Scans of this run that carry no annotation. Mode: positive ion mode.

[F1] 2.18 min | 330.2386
105.033 460
116.071 153
137.067 131
138.065 83
139.088 134
149.060 999
150.063 96
159.075 121
167.068 83
183.079 137
185.080 83
200.102 565
201.106 105
215.136 112
249.159 112
268.075 93
303.128 128
312.192 89

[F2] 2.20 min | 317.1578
105.032 492
149.059 999
150.062 123
161.044 76
167.034 71
171.034 63
171.099 254
185.079 99
204.074 63
207.067 63
209.076 68
220.067 94
221.087 92
251.089 120
263.091 246
268.063 73
281.100 97
317.155 78

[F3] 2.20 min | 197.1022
108.019 136
121.060 45
125.059 369
151.039 999
151.076 75
152.042 131
179.071 406
180.070 62
181.084 44

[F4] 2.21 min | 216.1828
97.065 40
105.034 62
130.123 244
153.091 73
181.135 45
198.149 999
199.151 76

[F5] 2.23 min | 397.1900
125.003 280
131.004 329
154.047 268
169.017 292
185.039 268
189.025 548
190.098 304
194.057 280
199.072 329
209.078 999
213.110 268
216.025 353
217.075 317
221.072 353
236.087 280
251.123 426
279.082 304
356.035 292

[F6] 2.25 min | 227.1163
107.051 131
124.050 143
135.043 262
137.058 167
139.075 271
152.045 203
163.039 322
166.062 164
167.071 999
168.071 203
178.061 599
179.067 194
181.085 194
191.107 206
195.065 438
196.074 170
209.082 999
210.084 161

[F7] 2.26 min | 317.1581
149.059 456
150.062 109
167.070 185
179.034 108
182.056 94
185.081 193
194.057 631
195.064 153
197.081 999
198.083 162
209.080 998
210.085 118
227.092 381
235.096 189
251.091 450
263.091 618
281.101 498
282.104 112

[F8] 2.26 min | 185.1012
95.013 189
99.046 67
110.034 150
112.017 81
119.015 75
123.044 95
123.079 173
125.059 328
126.099 83
127.057 75
139.038 153
151.032 75
152.077 81
153.054 999
154.062 437
155.033 92
155.064 89
170.060 100

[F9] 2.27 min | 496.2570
125.060 132
133.049 89
144.829 70
153.053 159
185.081 999
186.084 85
197.075 113
209.081 217
211.097 140
227.090 317
228.091 79
251.088 85
281.100 355
299.109 130
311.115 85
317.120 147
347.132 72
348.149 94

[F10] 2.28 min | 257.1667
103.054 64
105.069 113
111.043 74
121.065 62
122.038 64
133.065 978
137.059 999
138.060 150
163.074 200
165.090 845
166.095 87
175.076 134
177.095 71
181.087 115
183.101 184
191.113 64
193.086 74
221.117 99

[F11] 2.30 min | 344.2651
105.033 596
110.077 59
133.086 145
163.074 999
164.077 127
166.094 57
171.101 53
179.025 53
181.051 80
185.082 88
213.053 76
239.004 51
251.091 49
265.054 53
311.177 49
327.203 276
328.202 90
330.118 51

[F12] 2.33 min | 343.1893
105.033 477
106.037 49
123.011 51
123.042 71
139.001 49
160.011 51
163.074 999
164.078 171
165.090 55
181.052 63
211.094 51
212.762 57
237.188 61
259.071 53
263.119 55
290.083 51
301.113 108
309.212 53

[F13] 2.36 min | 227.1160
91.054 152
95.050 139
99.045 149
108.018 203
123.006 190
125.023 193
140.046 599
149.063 139
151.107 146
153.090 268
155.070 999
156.073 230
169.120 657
181.049 992
182.055 257
207.107 176
209.078 322
209.151 244

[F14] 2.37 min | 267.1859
95.085 448
123.080 528
162.073 482
167.106 390
181.082 448
194.066 356
202.104 677
203.111 425
203.140 436
207.098 368
209.115 436
245.070 677
249.072 379
249.144 999
250.139 368
251.135 459
265.104 425
265.140 425

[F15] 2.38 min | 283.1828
139.113 233
167.105 388
175.146 233
185.101 262
189.137 252
196.148 233
209.112 310
218.063 233
223.107 242
223.133 252
241.014 466
249.149 330
251.107 262
259.030 378
261.036 320
261.059 339
265.145 785
281.136 999

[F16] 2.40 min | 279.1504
112.045 511
113.057 581
121.065 511
145.843 604
152.082 534
163.109 534
167.107 557
179.107 557
192.076 627
216.177 534
221.080 534
225.149 813
240.038 604
241.015 999
243.051 534
257.029 534
259.056 697
265.018 557

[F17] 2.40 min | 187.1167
93.962 78
95.086 75
99.082 69
103.053 78
106.074 72
109.063 127
123.079 999
124.084 139
127.075 72
131.004 87
139.038 75
141.090 314
144.060 72
151.076 190
161.062 72
167.107 72
169.084 112
182.073 72

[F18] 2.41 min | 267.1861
99.040 489
105.069 548
121.987 470
143.098 509
147.078 489
163.079 607
173.096 568
173.126 588
183.053 529
187.097 509
191.105 470
193.134 862
202.109 470
207.138 470
209.110 470
244.074 901
265.103 744
265.139 999

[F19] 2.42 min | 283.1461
93.070 142
95.049 136
121.065 136
139.071 131
151.074 136
154.937 131
163.038 142
203.132 142
207.092 131
207.135 131
225.107 131
241.058 131
249.113 131
249.145 199
262.129 199
265.140 301
266.147 148
281.134 999

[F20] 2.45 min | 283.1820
147.983 203
152.153 227
163.077 195
177.006 235
179.046 227
185.090 325
189.055 195
203.067 211
222.042 235
227.098 227
245.068 300
250.075 195
261.245 203
264.126 357
265.141 999
266.148 252
281.103 333
281.137 820

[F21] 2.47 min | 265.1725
105.069 264
111.046 349
119.088 264
128.059 376
141.068 278
143.088 278
145.062 251
147.076 323
155.105 237
159.080 538
159.116 426
187.112 403
193.085 999
194.089 264
227.076 336
229.121 421
247.131 443
249.113 309

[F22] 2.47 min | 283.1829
135.081 148
141.068 165
142.072 148
167.105 198
187.072 203
195.105 165
197.063 390
199.109 170
206.071 148
227.077 230
237.081 187
247.135 214
251.085 598
253.089 170
260.086 252
265.142 510
266.144 274
281.136 999

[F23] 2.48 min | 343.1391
98.975 51
105.033 680
106.041 49
110.033 77
163.075 999
164.076 53
181.048 298
182.054 170
203.032 49
207.138 47
219.033 49
283.109 49
291.045 49
313.087 55
314.066 49
325.091 164
341.153 79
341.189 104

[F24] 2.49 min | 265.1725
111.042 339
121.064 423
129.067 466
159.117 263
175.074 491
187.110 423
189.089 364
191.105 381
193.084 999
193.139 279
199.114 364
201.124 330
217.124 305
219.133 339
220.117 279
227.075 330
229.118 415
247.130 500

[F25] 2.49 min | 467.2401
95.049 613
149.066 500
196.068 522
219.127 500
223.089 522
231.061 522
253.070 500
255.149 545
265.139 749
281.132 999
283.157 976
295.112 636
311.057 568
363.149 522
387.121 545
394.696 522
427.039 568
451.192 522

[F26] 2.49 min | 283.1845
109.103 123
115.083 110
127.075 110
137.048 119
138.060 114
160.905 110
190.122 114
202.101 110
205.119 110
229.119 110
232.093 145
233.078 141
240.168 176
247.127 128
258.038 114
265.140 357
277.103 145
281.134 999

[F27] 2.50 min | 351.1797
159.082 631
174.048 657
176.102 605
184.055 999
185.121 605
193.069 657
213.107 631
219.095 631
242.094 710
247.078 605
253.130 973
269.050 631
273.017 710
277.215 631
331.105 605
336.189 605
341.128 684
349.160 789

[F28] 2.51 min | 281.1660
103.053 213
107.049 163
109.056 184
123.046 184
123.121 206
141.069 206
185.060 163
195.155 170
225.116 170
239.130 170
247.129 184
251.088 170
259.103 198
262.116 177
263.127 262
265.141 999
267.094 170
279.116 213

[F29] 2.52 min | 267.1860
98.975 439
123.117 575
165.124 378
205.081 378
205.126 409
209.114 999
217.820 454
219.089 439
224.049 409
225.041 409
243.150 454
247.097 363
249.152 363
250.075 424
251.126 363
265.101 560
265.142 772
265.237 378

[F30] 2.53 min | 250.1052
95.954 143
99.038 149
107.047 233
109.060 266
110.976 149
120.087 156
126.023 149
138.973 156
159.074 149
160.084 149
184.058 292
185.083 143
193.062 999
203.032 143
223.059 221
237.032 156
241.080 156
242.125 188

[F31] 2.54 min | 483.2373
137.059 999
138.062 212
211.079 233
222.069 316
225.112 186
250.097 150
281.134 181
283.150 181
284.163 223
285.105 202
289.051 171
297.109 295
310.109 233
315.124 927
316.126 331
327.123 140
357.109 207
395.166 176

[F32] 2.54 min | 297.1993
105.034 613
123.115 456
143.093 771
153.089 771
173.097 719
191.105 596
200.103 666
203.071 999
209.120 596
225.082 561
239.105 561
241.055 508
245.117 771
257.244 561
272.082 526
279.082 491
282.206 473
295.148 946

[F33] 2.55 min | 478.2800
107.047 138
115.038 155
121.071 106
137.016 113
137.060 999
149.059 141
149.097 124
161.056 117
183.082 124
265.082 198
267.114 113
285.112 124
297.112 198
309.114 141
315.120 600
316.131 141
337.102 230
451.172 212

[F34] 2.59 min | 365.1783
122.093 60
149.058 103
170.011 68
183.063 65
213.086 65
215.053 68
216.092 63
229.194 70
234.008 73
234.122 999
235.127 85
243.098 133
258.067 60
271.084 80
281.076 68
313.200 70
346.096 65
363.200 151

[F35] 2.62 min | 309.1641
97.028 347
104.050 391
117.032 405
133.097 362
139.034 347
151.071 347
160.092 377
183.102 347
190.125 420
234.085 999
235.016 362
251.160 377
275.167 377
280.127 391
291.890 362
304.146 362
307.117 405
307.147 868

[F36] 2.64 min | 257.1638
99.044 500
111.078 760
121.108 521
126.099 543
130.981 586
131.082 630
139.106 500
145.065 543
146.059 630
167.109 521
174.069 586
177.085 521
187.075 999
189.098 565
197.132 586
211.129 543
221.113 521
229.053 543

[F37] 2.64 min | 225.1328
99.044 387
105.033 378
109.065 324
109.102 297
123.081 297
125.097 306
127.109 279
139.073 342
203.093 270
205.122 297
207.096 297
207.139 999
208.099 351
209.120 522
209.155 729
216.106 396
223.096 414
223.133 315

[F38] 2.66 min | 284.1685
107.090 500
109.065 557
125.101 615
132.044 577
133.106 577
196.084 557
196.095 538
224.149 480
229.989 480
235.078 653
249.185 788
251.127 480
254.229 480
259.067 500
263.064 500
265.139 999
281.145 577
282.171 788

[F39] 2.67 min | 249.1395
115.054 484
116.060 252
128.060 448
129.068 311
140.055 236
141.070 617
145.062 240
157.064 271
159.080 728
171.079 220
174.065 212
187.074 999
189.089 456
204.077 319
216.078 326
217.078 212
219.101 440
231.100 472

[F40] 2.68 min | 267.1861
109.064 44
115.054 85
116.063 79
127.051 42
128.063 84
129.072 73
141.068 92
144.057 61
157.062 49
187.074 62
204.074 41
219.100 45
249.112 999
249.149 41
250.115 174
265.139 151

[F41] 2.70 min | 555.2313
151.038 107
167.074 107
181.049 999
182.052 122
199.060 162
221.048 122
261.114 103
281.135 154
282.162 150
283.149 115
325.091 142
326.088 111
337.103 344
343.102 269
366.146 154
380.232 146
394.143 115
552.310 130

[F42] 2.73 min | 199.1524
81.092 342
95.047 301
109.100 328
114.970 301
136.981 342
139.120 342
140.048 602
156.040 533
166.982 328
169.056 342
170.053 315
175.065 383
177.054 328
181.031 356
181.089 533
183.134 328
192.074 328
197.115 999

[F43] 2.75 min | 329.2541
98.974 114
105.035 301
119.089 114
141.055 119
149.061 999
155.085 119
155.105 192
156.109 210
158.089 183
175.119 169
223.110 137
237.091 146
267.220 132
310.178 164
311.129 119
312.194 141
313.195 119
327.210 392

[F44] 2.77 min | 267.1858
105.070 209
119.091 139
129.054 121
141.094 279
145.100 172
149.056 130
161.137 139
166.055 139
191.109 135
194.057 121
205.126 209
216.033 135
231.104 121
244.037 125
251.127 265
255.070 139
265.104 469
265.139 999

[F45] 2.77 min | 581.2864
167.069 140
173.094 136
201.092 120
217.085 172
233.116 827
234.122 138
265.103 199
267.157 382
283.151 127
337.104 391
338.107 127
371.147 181
401.158 999
402.163 278
403.174 868
404.180 244
417.153 160
419.171 255

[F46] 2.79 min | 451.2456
123.042 76
147.043 86
155.069 103
167.067 183
175.077 78
181.084 79
193.084 103
229.106 70
301.111 104
329.140 193
345.139 103
346.139 127
347.149 999
348.152 242
359.153 64
421.184 403
422.189 117
423.188 75

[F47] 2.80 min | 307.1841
109.066 521
110.978 543
115.053 500
127.079 586
133.024 543
138.963 586
167.107 478
177.080 500
181.048 999
189.129 760
225.062 478
225.148 782
227.143 521
257.167 500
271.167 608
283.048 478
290.137 630
305.132 978

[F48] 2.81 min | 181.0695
93.032 123
97.062 164
105.032 154
110.035 245
123.007 390
123.041 127
126.061 127
133.053 118
134.058 132
138.032 218
141.961 118
153.055 999
154.059 200
159.047 136
163.155 118
165.093 200
171.062 295
172.072 223

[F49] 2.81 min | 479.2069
149.027 50
151.039 64
153.056 114
161.057 53
181.050 999
182.051 97
191.069 46
199.058 158
207.063 68
231.070 151
249.078 85
265.102 52
279.146 66
283.083 77
297.149 64
343.104 177
348.123 55
476.120 59

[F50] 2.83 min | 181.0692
95.017 999
97.034 666
97.971 822
114.015 555
120.028 577
123.006 799
123.086 555
125.023 577
125.060 599
128.051 577
138.027 555
142.027 555
144.096 555
153.053 755
155.073 866
156.048 644
168.078 577
171.064 710

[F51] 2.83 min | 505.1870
107.051 224
121.073 224
133.101 233
137.095 413
188.075 241
191.142 336
209.048 241
209.152 999
210.157 422
248.032 233
252.097 233
265.141 353
279.082 310
305.135 370
309.170 241
331.079 233
345.100 233
503.222 233

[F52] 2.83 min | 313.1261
97.028 95
105.033 237
127.110 88
149.059 999
150.061 221
151.038 365
152.041 62
152.995 64
169.047 76
183.102 93
206.109 71
209.116 123
224.097 64
249.129 90
252.167 71
293.176 71
294.153 66
311.151 95

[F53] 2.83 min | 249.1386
115.054 999
128.063 555
129.069 523
131.082 412
141.068 235
143.046 268
157.064 568
159.080 673
173.059 313
187.076 634
188.078 470
189.093 464
199.077 301
204.075 457
216.076 320
217.082 229
218.096 229
231.100 307

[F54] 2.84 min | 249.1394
115.054 478
128.062 581
129.072 376
141.066 786
144.054 478
155.064 453
159.079 999
161.095 538
187.074 948
189.091 863
190.090 504
199.076 470
204.077 359
217.079 401
218.100 376
220.109 342
221.117 794
231.102 700

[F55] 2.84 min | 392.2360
146.038 60
160.058 99
161.061 66
172.061 280
183.068 49
186.079 78
188.059 62
189.063 115
200.103 60
217.084 55
238.150 55
260.150 999
261.151 247
283.062 53
297.151 58
330.136 53
347.143 66
357.191 76

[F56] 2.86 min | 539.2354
123.042 43
151.040 112
153.054 43
155.069 59
171.068 41
179.066 40
181.050 999
182.051 177
197.080 230
199.058 213
279.155 43
325.093 141
337.105 178
337.165 40
343.102 275
344.105 81

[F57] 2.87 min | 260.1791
106.038 605
119.034 338
125.095 450
127.070 521
133.086 352
160.064 999
169.092 352
171.099 338
172.060 479
188.052 577
207.136 338
209.147 450
212.098 352
224.177 338
227.128 577
227.167 591
245.007 507
245.138 886

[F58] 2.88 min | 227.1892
99.043 136
109.101 748
110.105 155
119.086 165
121.101 230
123.081 430
127.074 160
127.112 514
133.102 205
139.111 160
149.134 281
151.111 999
153.091 198
169.121 322
173.133 373
191.143 482
209.153 855
210.157 308

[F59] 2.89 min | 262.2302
109.100 63
127.043 72
127.110 184
129.020 56
143.107 73
151.112 106
154.075 90
169.122 60
182.106 999
183.106 77
184.102 56
191.144 101
201.079 56
209.153 233
217.051 76
219.094 73
227.163 311
235.063 127

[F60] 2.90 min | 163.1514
89.059 75
90.063 42
91.054 42
101.096 250
103.055 82
105.033 266
106.035 63
107.070 999
108.074 107
119.000 44
123.080 44
126.086 42
128.060 46
131.047 71
145.018 48
145.123 61
148.007 50

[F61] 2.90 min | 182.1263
107.070 106
154.075 71
163.133 999
164.136 105

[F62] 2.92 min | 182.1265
107.070 137
154.077 47
163.133 999
164.137 109

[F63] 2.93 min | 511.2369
181.049 198
182.054 66
199.060 53
267.156 999
268.161 169
343.100 48

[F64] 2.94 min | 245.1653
97.100 168
107.083 164
109.101 58
113.097 56
125.096 923
135.082 156
141.089 76
143.104 142
153.088 140
154.094 86
171.101 955
183.102 56
189.111 999
190.114 104
209.149 88
219.087 86
227.128 807
228.131 146

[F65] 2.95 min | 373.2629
91.058 120
105.031 108
117.069 140
121.101 160
133.101 152
145.045 180
145.100 108
151.111 144
157.050 108
165.126 220
175.151 112
191.142 616
195.089 112
209.152 999
210.155 444
211.169 132
319.112 136
371.215 124

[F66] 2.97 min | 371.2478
105.068 50
119.085 49
121.101 48
122.071 68
133.101 956
134.104 48
135.080 88
137.096 398
149.133 63
163.147 65
173.133 68
185.114 75
191.143 999
192.146 158
209.155 245
210.155 57
369.223 128

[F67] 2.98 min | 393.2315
145.047 684
151.073 710
153.020 605
185.118 631
197.079 605
234.072 657
241.071 657
252.091 631
264.137 999
265.173 657
275.156 631
286.144 736
295.242 710
297.138 657
310.118 631
337.094 684
365.088 684
375.290 684

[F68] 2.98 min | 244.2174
129.056 45
132.103 44
192.107 47
198.185 999
199.187 228
207.103 95
207.141 99
219.093 52
225.112 55

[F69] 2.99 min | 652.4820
95.095 54
191.143 97
197.088 54
214.135 57
224.949 54
237.022 62
247.081 99
269.092 54
295.146 54
295.174 71
307.150 76
307.191 57
337.103 999
338.105 142
367.204 54
408.107 59
555.142 64
635.384 80

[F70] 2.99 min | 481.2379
122.035 85
137.059 999
138.063 153
194.073 72
222.067 109
225.089 85
265.085 131
285.112 359
287.114 85
297.112 303
298.112 97
315.120 80
327.120 77
421.162 284
422.173 97
433.163 199
434.167 102
451.173 134

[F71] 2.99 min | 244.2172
113.097 57
115.055 53
123.081 89
125.097 51
140.067 57
149.100 87
151.122 61
155.107 53
165.123 53
183.099 97
189.093 107
198.185 999
199.189 118
207.101 111
207.138 87
210.058 59
221.077 61
225.106 81

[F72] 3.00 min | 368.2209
97.028 72
130.075 75
136.050 172
148.048 310
149.055 119
151.049 125
154.054 75
185.107 100
217.092 72
218.129 271
220.100 69
236.138 999
237.140 180
244.130 69
249.108 75
311.871 75
358.169 75
366.137 293

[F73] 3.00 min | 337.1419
109.034 252
122.033 226
155.031 261
177.091 226
194.057 217
201.046 365
209.076 556
211.077 252
217.119 217
239.133 226
250.074 217
258.121 235
264.096 235
265.144 235
283.190 252
305.114 243
335.149 356
335.185 999

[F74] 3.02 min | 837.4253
145.062 85
167.070 371
173.058 226
190.061 216
205.085 480
217.085 347
235.097 434
265.107 999
266.111 171
315.086 281
330.110 359
331.115 88
369.133 128
371.153 109
383.146 179
401.160 973
402.163 227
419.168 74

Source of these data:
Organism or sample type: Homo sapiens
Mass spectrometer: maXis
Material: skin swab
Dataset: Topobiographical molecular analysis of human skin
